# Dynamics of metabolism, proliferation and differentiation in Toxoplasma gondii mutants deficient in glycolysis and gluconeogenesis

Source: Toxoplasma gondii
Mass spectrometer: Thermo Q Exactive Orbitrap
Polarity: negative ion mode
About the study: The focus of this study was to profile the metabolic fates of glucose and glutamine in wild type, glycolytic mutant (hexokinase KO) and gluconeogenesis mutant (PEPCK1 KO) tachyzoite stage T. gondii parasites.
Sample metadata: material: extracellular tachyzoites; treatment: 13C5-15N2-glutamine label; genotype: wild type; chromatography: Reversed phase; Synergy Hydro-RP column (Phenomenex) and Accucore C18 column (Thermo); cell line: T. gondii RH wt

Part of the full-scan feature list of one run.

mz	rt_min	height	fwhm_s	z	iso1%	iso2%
251.115	1.58	3.7e5	4	-	-	-
499.825	1.58	3.2e5	3	-	-	-
571.105	1.58	3.1e5	4	-	-	-
996.545	1.58	2.9e5	7	-	-	-
224.819	1.58	1.2e5	2	-	-	-
363.892	1.59	3.3e5	11	-	-	-
402.689	1.59	2.8e5	5	-	-	-
343.920	1.59	2.7e5	6	-	-	-
440.680	1.59	2.0e5	3	-	-	-
732.007	1.59	1.8e5	3	-	-	-
722.726	1.59	2.8e5	9	-	-	-
701.947	1.59	2.7e5	8	-	-	-
249.971	1.59	2.5e5	4	-	-	-
344.731	1.60	2.7e5	2	-	-	-
265.050	1.60	2.7e5	2	-	-	-
269.055	1.60	2.6e5	2	-	-	-
683.075	1.60	2.6e5	6	-	-	-
590.882	1.60	3.9e5	9	-	-	-
349.091	1.61	4.0e5	4	-	-	-
201.054	1.61	3.4e5	3	-	-	-
245.043	1.61	3.1e5	6	-	-	-
214.836	1.61	2.6e5	5	-	-	-
556.134	1.61	3.8e5	16	-	-	-
588.027	1.61	3.8e5	12	-	-	-
327.109	1.61	3.7e5	4	-	-	-
790.961	1.61	3.6e5	3	-	-	-
287.042	1.61	3.1e5	11	-	-	-
517.796	1.61	2.3e5	3	-	-	-
151.025	1.62	3.8e5	2	-	-	-
334.126	1.62	3.4e5	3	-	-	-
259.047	1.62	3.1e5	2	-	-	-
196.054	1.62	2.5e5	4	-	-	-
592.879	1.62	1.6e5	3	-	-	-
329.943	1.62	3.7e5	13	-	-	-
340.783	1.62	3.0e5	3	-	-	-
116.071	1.62	3.0e5	2	-	-	-
303.050	1.62	2.9e5	2	-	-	-
345.088	1.62	2.5e5	2	-	-	-
616.090	1.62	3.2e5	7	-	-	-
114.055	1.62	2.8e5	3	-	-	-
327.026	1.62	2.6e5	3	-	-	-
350.786	1.62	2.5e5	2	-	-	-
316.128	1.62	2.4e5	2	-	-	-
303.063	1.62	2.4e5	3	-	-	-
358.054	1.62	2.4e5	2	-	-	-
423.997	1.62	2.2e5	2	-	-	-
230.997	1.63	3.5e5	5	-	-	-
558.595	1.63	3.4e5	3	-	-	-
355.139	1.63	3.3e5	2	-	-	-
477.186	1.63	3.0e5	3	-	-	-
318.061	1.63	2.7e5	1	-	-	-
225.992	1.63	2.5e5	3	-	-	-
966.833	1.63	2.4e5	2	-	-	-
574.569	1.63	1.5e5	2	-	-	-
354.760	1.63	1.5e5	2	-	-	-
174.828	1.63	3.9e5	3	-	-	-
269.974	1.63	3.6e5	7	-	-	-
330.754	1.64	3.8e5	5	-	-	-
174.955	1.64	2.9e5	3	-	-	-
440.680	1.64	2.2e5	2	-	-	-
392.162	1.64	2.2e5	4	-	-	-
964.836	1.64	1.3e5	2	-	-	-
529.885	1.64	2.2e5	2	-	-	-
996.546	1.64	2.1e5	3	-	-	-
614.093	1.65	3.7e5	9	-	-	-
472.096	1.65	3.6e5	6	-	-	-
332.798	1.65	3.3e5	3	-	-	-
846.922	1.65	3.1e5	5	-	-	-
294.001	1.65	3.0e5	8	-	-	-
388.713	1.65	3.0e5	2	-	-	-
297.981	1.65	2.4e5	4	-	-	-
627.963	1.65	3.1e5	4	-	-	-
435.869	1.65	2.7e5	3	-	-	-
383.908	1.65	2.7e5	3	-	-	-
343.920	1.65	2.5e5	3	-	-	-
271.984	1.65	2.0e5	5	-	-	-
134.893	1.66	3.4e5	4	-	-	-
161.045	1.66	2.4e5	3	-	-	-
402.689	1.66	2.0e5	1	-	-	-
571.105	1.66	2.9e5	7	-	-	-
410.742	1.66	2.3e5	10	-	-	-
320.110	1.66	2.2e5	2	-	-	-
232.026	1.66	2.0e5	2	-	-	-
558.130	1.66	1.0e5	2	-	-	-
568.007	1.66	3.3e5	12	-	-	-
140.011	1.66	3.1e5	10	-	-	-
309.024	1.66	2.7e5	5	-	-	-
111.019	1.66	2.6e5	14	-	-	-
269.055	1.67	3.1e5	3	-	-	-
815.212	1.67	2.7e5	8	-	-	-
188.036	1.67	2.5e5	2	-	-	-
415.905	1.67	2.5e5	3	-	-	-
358.007	1.67	2.4e5	4	-	-	-
216.068	1.67	2.2e5	3	-	-	-
160.061	1.67	2.2e5	1	-	-	-
209.833	1.67	2.0e5	3	-	-	-
236.988	1.67	2.8e5	3	-	-	-
725.913	1.67	2.2e5	2	-	-	-
131.082	1.68	2.4e5	7	-	-	-
371.073	1.68	2.2e5	1	-	-	-
446.998	1.68	2.0e5	9	-	-	-
564.586	1.68	1.2e5	2	-	-	-
425.840	1.68	3.6e5	13	-	-	-
154.076	1.68	3.1e5	4	-	-	-
389.039	1.68	3.0e5	4	-	-	-
251.065	1.68	2.0e5	5	-	-	-
290.100	1.68	2.0e5	3	-	-	-
351.960	1.69	3.4e5	7	-	-	-
309.111	1.69	3.8e5	10	-	-	-
349.091	1.69	3.1e5	3	-	-	-
272.032	1.69	3.1e5	3	-	-	-
430.984	1.69	2.6e5	6	-	-	-
135.020	1.70	2.9e5	9	-	-	-
321.050	1.70	2.8e5	5	-	-	-
316.115	1.70	2.4e5	6	-	-	-
416.959	1.70	2.3e5	3	-	-	-
312.095	1.70	2.0e5	2	-	-	-
129.038	1.70	3.8e5	10	-	-	-
260.089	1.70	3.1e5	9	-	-	-
332.110	1.70	2.3e5	9	-	-	-
392.751	1.70	2.0e5	2	-	-	-
204.004	1.70	1.9e5	2	-	-	-
226.816	1.70	1.2e5	2	-	-	-
341.013	1.70	3.5e5	5	-	-	-
260.999	1.70	3.4e5	5	-	-	-
132.041	1.70	3.1e5	7	-	-	-
570.003	1.70	3.0e5	7	-	-	-
342.734	1.70	2.9e5	2	-	-	-
255.057	1.70	2.8e5	3	-	-	-
409.918	1.70	2.7e5	3	-	-	-
323.029	1.70	2.1e5	3	-	-	-
386.982	1.70	2.1e5	3	-	-	-
346.126	1.70	1.9e5	3	-	-	-
496.926	1.70	1.9e5	3	-	-	-
249.972	1.70	1.1e5	5	-	-	-
239.044	1.71	3.0e5	3	-	-	-
301.057	1.71	2.2e5	8	-	-	-
477.186	1.71	2.1e5	2	-	-	-
386.763	1.71	2.1e5	1	-	-	-
578.563	1.71	1.8e5	3	-	-	-
328.059	1.71	3.1e5	2	-	-	-
244.094	1.71	3.0e5	4	-	-	-
197.039	1.71	2.6e5	10	-	-	-
324.097	1.71	2.6e5	8	-	-	-
528.056	1.71	2.4e5	3	-	-	-
334.126	1.71	2.3e5	2	-	-	-
132.029	1.71	2.2e5	5	-	-	-
263.044	1.71	1.1e5	1	-	-	-
164.059	1.72	3.4e5	5	-	-	-
114.055	1.72	2.7e5	4	-	-	-
355.139	1.72	2.4e5	2	-	-	-
687.022	1.72	2.0e5	4	-	-	-
323.039	1.72	1.8e5	3	-	-	-
343.919	1.72	1.1e5	2	-	-	-
367.070	1.72	2.6e5	3	-	-	-
441.867	1.72	2.1e5	2	-	-	-
390.757	1.72	2.0e5	3	-	-	-
265.081	1.72	8.5e4	4	-	-	-
367.881	1.73	4.0e5	12	-	-	-
232.026	1.73	2.9e5	8	-	-	-
333.047	1.73	2.8e5	3	-	-	-
340.092	1.73	2.6e5	3	-	-	-
129.018	1.73	2.5e5	7	-	-	-
369.926	1.73	2.5e5	6	-	-	-
369.878	1.73	2.4e5	4	-	-	-
193.001	1.73	2.3e5	7	-	-	-
305.052	1.73	2.2e5	5	-	-	-
240.022	1.73	1.9e5	2	-	-	-
534.921	1.73	1.7e5	2	-	-	-
188.075	1.73	2.8e5	5	-	-	-
424.990	1.73	1.6e5	2	-	-	-
280.016	1.73	1.5e5	3	-	-	-
296.801	1.73	8.8e4	2	-	-	-
310.081	1.74	2.3e5	4	-	-	-
187.990	1.74	1.9e5	7	-	-	-
217.029	1.74	1.6e5	1	-	-	-
387.153	1.74	8.8e4	1	-	-	-
298.886	1.74	2.6e5	2	-	-	-
423.845	1.74	2.3e5	5	-	-	-
383.908	1.74	1.8e5	2	-	-	-
274.840	1.74	1.8e5	2	-	-	-
441.166	1.74	1.7e5	2	-	-	-
194.986	1.74	1.4e5	3	-	-	-
226.983	1.74	1.4e5	4	-	-	-
311.919	1.75	2.6e5	5	-	-	-
318.061	1.75	2.0e5	2	-	-	-
289.021	1.75	1.8e5	7	-	-	-
237.191	1.75	1.8e5	15	-	-	-
384.985	1.75	8.6e4	2	-	-	-
146.982	1.75	3.2e5	11	-	-	-
512.044	1.75	3.0e5	13	-	-	-
116.071	1.75	2.1e5	5	-	-	-
194.999	1.75	1.9e5	3	-	-	-
216.919	1.75	1.9e5	3	-	-	-
327.026	1.75	1.6e5	2	-	-	-
253.961	1.76	2.3e5	6	-	-	-
303.050	1.76	1.6e5	5	-	-	-
191.010	1.76	1.4e5	5	-	-	-
166.923	1.76	1.3e5	6	-	-	-
379.012	1.76	1.8e5	2	-	-	-
